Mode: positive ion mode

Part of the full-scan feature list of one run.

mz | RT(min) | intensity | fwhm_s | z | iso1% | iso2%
145.008 | 0.30 | 8.1e3 | 2 | - | - | -
215.225 | 0.30 | 5.9e3 | 3 | - | - | -
186.037 | 0.30 | 5.4e3 | 2 | - | - | -
126.997 | 0.30 | 4.6e3 | 2 | - | - | -
318.030 | 0.30 | 3.8e3 | 2 | - | - | -
292.980 | 0.30 | 2.9e3 | 2 | - | - | -
199.612 | 0.30 | 2.8e3 | 2 | - | - | -
159.561 | 0.30 | 2.7e3 | 2 | - | - | -
239.969 | 0.31 | 2.0e4 | 2 | - | - | -
151.036 | 0.31 | 1.9e4 | 2 | 1 | 15 | 13
82.014 | 0.31 | 1.7e4 | 2 | 1 | 14 | -
198.943 | 0.31 | 1.6e4 | 2 | - | - | -
225.991 | 0.31 | 1.3e4 | 1 | - | - | -
109.077 | 0.31 | 1.1e4 | 2 | - | - | -
124.041 | 0.31 | 1.1e4 | 2 | - | - | -
126.103 | 0.31 | 9.4e3 | 2 | - | - | -
125.038 | 0.31 | 8.8e3 | 2 | - | - | -
100.548 | 0.31 | 8.8e3 | 2 | - | - | -
95.059 | 0.31 | 7.2e3 | 1 | - | - | -
216.953 | 0.31 | 6.2e3 | 2 | - | - | -
149.953 | 0.31 | 5.4e3 | 2 | - | - | -
323.095 | 0.31 | 4.7e3 | 2 | - | - | -
168.566 | 0.31 | 4.4e3 | 2 | - | - | -
177.573 | 0.31 | 4.4e3 | 2 | - | - | -
300.079 | 0.31 | 3.7e3 | 1 | - | - | -
168.026 | 0.31 | 3.7e3 | 1 | - | - | -
164.067 | 0.31 | 3.7e3 | 2 | - | - | -
73.532 | 0.31 | 2.9e3 | 2 | - | - | -
371.961 | 0.31 | 2.6e3 | 2 | - | - | -
171.151 | 0.31 | 1.3e4 | 3 | - | - | -
342.105 | 0.31 | 6.4e3 | 1 | - | - | -
325.164 | 0.31 | 3.9e3 | 1 | - | - | -
84.081 | 0.32 | 1.3e4 | 1 | - | - | -
262.143 | 0.32 | 3.8e3 | 3 | - | - | -
266.932 | 0.32 | 3.6e3 | 2 | - | - | -
169.096 | 0.32 | 1.2e4 | 1 | - | - | -
420.974 | 0.32 | 1.2e4 | 1 | - | - | -
443.134 | 0.32 | 1.1e4 | 1 | - | - | -
424.898 | 0.32 | 9.5e3 | 2 | - | - | -
321.037 | 0.32 | 9.5e3 | 1 | - | - | -
218.154 | 0.32 | 9.0e3 | 2 | - | - | -
337.012 | 0.32 | 7.1e3 | 1 | - | - | -
556.950 | 0.32 | 6.5e3 | 1 | - | - | -
560.880 | 0.32 | 3.1e3 | 2 | - | - | -
494.981 | 0.33 | 1.9e4 | 1 | - | - | -
336.846 | 0.33 | 1.4e4 | 2 | - | - | -
200.042 | 0.33 | 1.2e4 | 2 | - | - | -
456.852 | 0.33 | 1.1e4 | 1 | - | - | -
225.026 | 0.33 | 9.2e3 | 1 | - | - | -
630.959 | 0.33 | 9.1e3 | 1 | - | - | -
291.017 | 0.33 | 7.2e3 | 1 | - | - | -
646.934 | 0.33 | 7.2e3 | 2 | - | - | -
361.002 | 0.33 | 7.1e3 | 1 | - | - | -
524.838 | 0.33 | 7.0e3 | 1 | - | - | -
322.871 | 0.33 | 6.1e3 | 1 | - | - | -
592.827 | 0.33 | 6.0e3 | 1 | - | - | -
209.050 | 0.33 | 5.7e3 | 1 | - | - | -
531.024 | 0.33 | 5.2e3 | 1 | - | - | -
459.105 | 0.33 | 5.1e3 | 1 | - | - | -
372.887 | 0.33 | 5.1e3 | 1 | - | - | -
644.840 | 0.33 | 5.1e3 | 1 | - | - | -
472.823 | 0.33 | 4.9e3 | 1 | - | - | -
540.815 | 0.33 | 4.7e3 | 2 | - | - | -
388.860 | 0.33 | 4.2e3 | 1 | - | - | -
564.971 | 0.33 | 4.1e3 | 2 | - | - | -
90.977 | 0.33 | 2.8e3 | 2 | - | - | -
766.772 | 0.33 | 2.2e4 | 1 | - | - | -
342.866 | 0.33 | 2.1e4 | 1 | - | - | -
158.965 | 0.33 | 2.0e4 | 2 | - | - | -
188.177 | 0.33 | 1.9e4 | 2 | - | - | -
326.891 | 0.33 | 1.9e4 | 1 | - | - | -
666.835 | 0.33 | 1.9e4 | 1 | - | - | -
260.902 | 0.33 | 1.8e4 | 1 | - | - | -
734.821 | 0.33 | 1.6e4 | 1 | - | - | -
514.881 | 0.33 | 1.6e4 | 1 | - | - | -
374.979 | 0.33 | 1.6e4 | 1 | - | - | -
818.784 | 0.33 | 1.6e4 | 1 | - | - | -
834.758 | 0.33 | 1.6e4 | 1 | - | - | -
496.817 | 0.33 | 1.5e4 | 1 | - | - | -
510.792 | 0.33 | 1.5e4 | 1 | - | - | -
412.850 | 0.33 | 1.4e4 | 1 | - | - | -
124.924 | 0.33 | 1.3e4 | 1 | - | - | -
106.950 | 0.33 | 1.3e4 | 1 | - | - | -
582.872 | 0.33 | 1.3e4 | 1 | - | - | -
371.034 | 0.33 | 1.2e4 | 2 | - | - | -
510.956 | 0.33 | 1.1e4 | 1 | - | - | -
430.919 | 0.33 | 9.0e3 | 1 | - | - | -
358.840 | 0.33 | 8.6e3 | 1 | - | - | -
632.790 | 0.33 | 7.1e3 | 1 | - | - | -
428.827 | 0.33 | 7.1e3 | 1 | - | - | -
362.933 | 0.33 | 7.0e3 | 1 | - | - | -
351.993 | 0.33 | 5.5e3 | 1 | - | - | -
292.849 | 0.33 | 5.4e3 | 1 | - | - | -
590.975 | 0.33 | 5.3e3 | 1 | - | - | -
522.990 | 0.33 | 4.6e3 | 1 | - | - | -
575.002 | 0.33 | 3.6e3 | 1 | - | - | -
355.063 | 0.33 | 3.5e3 | 1 | - | - | -
376.977 | 0.33 | 3.3e3 | 3 | - | - | -
231.991 | 0.34 | 1.8e4 | 2 | - | - | -
387.010 | 0.34 | 1.4e4 | 1 | - | - | -
197.102 | 0.34 | 6.5e3 | 2 | - | - | -
301.966 | 0.34 | 5.7e3 | 1 | - | - | -
523.843 | 0.34 | 4.5e3 | 1 | - | - | -
151.952 | 0.34 | 2.0e4 | 1 | - | - | -
213.077 | 0.34 | 1.3e4 | 2 | - | - | -
212.853 | 0.34 | 1.2e4 | 1 | - | - | -
165.989 | 0.34 | 8.6e3 | 1 | - | - | -
228.038 | 0.34 | 8.4e3 | 2 | - | - | -
179.092 | 0.34 | 4.9e3 | 2 | - | - | -
198.878 | 0.34 | 2.7e3 | 2 | - | - | -
180.904 | 0.35 | 1.7e4 | 1 | - | - | -
364.908 | 0.35 | 1.5e4 | 1 | - | - | -
203.933 | 0.35 | 1.2e4 | 1 | - | - | -
164.930 | 0.35 | 8.0e3 | 1 | - | - | -
229.982 | 0.35 | 5.0e3 | 1 | - | - | -
392.957 | 0.35 | 4.9e3 | 1 | - | - | -
391.012 | 0.35 | 4.5e3 | 1 | - | - | -
221.023 | 0.35 | 3.7e3 | 2 | - | - | -
158.095 | 0.35 | 2.1e4 | 1 | - | - | -
348.936 | 0.35 | 1.9e4 | 2 | 1 | 19 | 24
110.071 | 0.35 | 1.7e4 | 2 | - | - | -
353.057 | 0.35 | 1.5e4 | 2 | - | - | -
369.032 | 0.35 | 1.5e4 | 2 | - | - | -
137.071 | 0.35 | 1.2e4 | 2 | - | - | -
162.958 | 0.35 | 9.4e3 | 1 | - | - | -
192.025 | 0.35 | 7.5e3 | 3 | - | - | -
290.149 | 0.35 | 7.5e3 | 1 | - | - | -
189.137 | 0.35 | 6.4e3 | 1 | - | - | -
263.015 | 0.35 | 5.0e3 | 2 | - | - | -
385.002 | 0.35 | 4.9e3 | 1 | - | - | -
151.048 | 0.35 | 3.6e3 | 2 | - | - | -
354.999 | 0.35 | 3.4e3 | 2 | - | - | -
157.110 | 0.35 | 3.4e3 | 2 | - | - | -
414.006 | 0.35 | 2.7e3 | 1 | - | - | -
291.133 | 0.36 | 2.0e4 | 2 | - | - | -
479.961 | 0.36 | 1.4e4 | 1 | - | - | -
316.989 | 0.36 | 1.4e4 | 1 | - | - | -
305.921 | 0.36 | 1.3e4 | 2 | - | - | -
495.934 | 0.36 | 1.0e4 | 1 | - | - | -
452.923 | 0.36 | 9.7e3 | 1 | - | - | -
468.895 | 0.36 | 8.5e3 | 2 | - | - | -
124.999 | 0.36 | 7.4e3 | 1 | - | - | -
289.947 | 0.36 | 7.1e3 | 2 | - | - | -
425.884 | 0.36 | 6.1e3 | 2 | - | - | -
304.163 | 0.36 | 6.1e3 | 2 | - | - | -
320.978 | 0.36 | 5.7e3 | 3 | - | - | -
326.022 | 0.36 | 5.4e3 | 2 | - | - | -
436.945 | 0.36 | 4.9e3 | 3 | - | - | -
331.072 | 0.36 | 4.8e3 | 1 | - | - | -
322.040 | 0.36 | 4.5e3 | 2 | - | - | -
341.994 | 0.36 | 4.4e3 | 2 | - | - | -
599.920 | 0.36 | 4.1e3 | 1 | - | - | -
305.003 | 0.36 | 4.1e3 | 2 | - | - | -
467.977 | 0.36 | 4.0e3 | 2 | - | - | -
430.019 | 0.36 | 3.8e3 | 1 | - | - | -
488.993 | 0.36 | 3.7e3 | 1 | - | - | -
451.997 | 0.36 | 3.7e3 | 1 | - | - | -
572.882 | 0.36 | 3.5e3 | 1 | - | - | -
533.088 | 0.36 | 3.2e3 | 2 | - | - | -
481.962 | 0.36 | 3.1e3 | 2 | - | - | -
446.906 | 0.36 | 3.1e3 | 2 | - | - | -
300.065 | 0.36 | 3.1e3 | 1 | - | - | -
549.058 | 0.36 | 3.0e3 | 2 | - | - | -
500.056 | 0.36 | 2.9e3 | 1 | - | - | -
219.050 | 0.36 | 2.1e4 | 2 | - | - | -
126.022 | 0.36 | 2.0e4 | 2 | - | - | -
283.024 | 0.36 | 1.7e4 | 2 | - | - | -
511.102 | 0.36 | 1.6e4 | 2 | 1 | 48 | 8
84.044 | 0.36 | 1.3e4 | 2 | - | - | -
159.079 | 0.36 | 1.2e4 | 2 | - | - | -
324.050 | 0.36 | 8.7e3 | 2 | - | - | -
298.997 | 0.36 | 6.9e3 | 2 | - | - | -
306.063 | 0.36 | 5.7e3 | 1 | - | - | -
102.056 | 0.36 | 5.4e3 | 1 | - | - | -
340.023 | 0.36 | 5.2e3 | 2 | - | - | -
346.038 | 0.36 | 5.1e3 | 2 | - | - | -
362.008 | 0.36 | 4.8e3 | 2 | - | - | -
244.168 | 0.36 | 4.5e3 | 1 | - | - | -
441.853 | 0.36 | 4.5e3 | 2 | - | - | -
253.014 | 0.36 | 3.8e3 | 2 | - | - | -
270.070 | 0.36 | 3.3e3 | 2 | - | - | -
485.070 | 0.37 | 4.3e3 | 2 | - | - | -
730.249 | 0.37 | 4.3e3 | 3 | 1 | 30 | -
501.046 | 0.37 | 4.3e3 | 2 | - | - | -
746.223 | 0.37 | 3.0e3 | 2 | 1 | 29 | -
113.001 | 0.37 | 9.2e3 | 2 | - | - | -
568.195 | 0.37 | 7.9e3 | 3 | 1 | 28 | -
269.237 | 0.37 | 6.9e3 | 2 | - | - | -
260.175 | 0.37 | 4.8e3 | 3 | - | - | -
332.099 | 0.38 | 2.1e4 | 2 | 1 | 10 | -
114.067 | 0.38 | 1.7e4 | 2 | - | - | -
132.347 | 0.38 | 1.7e4 | 1 | - | - | -
204.154 | 0.38 | 1.1e4 | 1 | - | - | -
136.049 | 0.38 | 7.1e3 | 1 | - | - | -
292.108 | 0.38 | 6.6e3 | 2 | - | - | -
584.168 | 0.38 | 5.7e3 | 3 | 1 | 25 | -
138.055 | 0.38 | 4.2e3 | 2 | - | - | -
154.059 | 0.38 | 3.5e3 | 2 | - | - | -
479.054 | 0.38 | 3.1e3 | 3 | - | - | -
354.080 | 0.38 | 3.1e3 | 1 | - | - | -
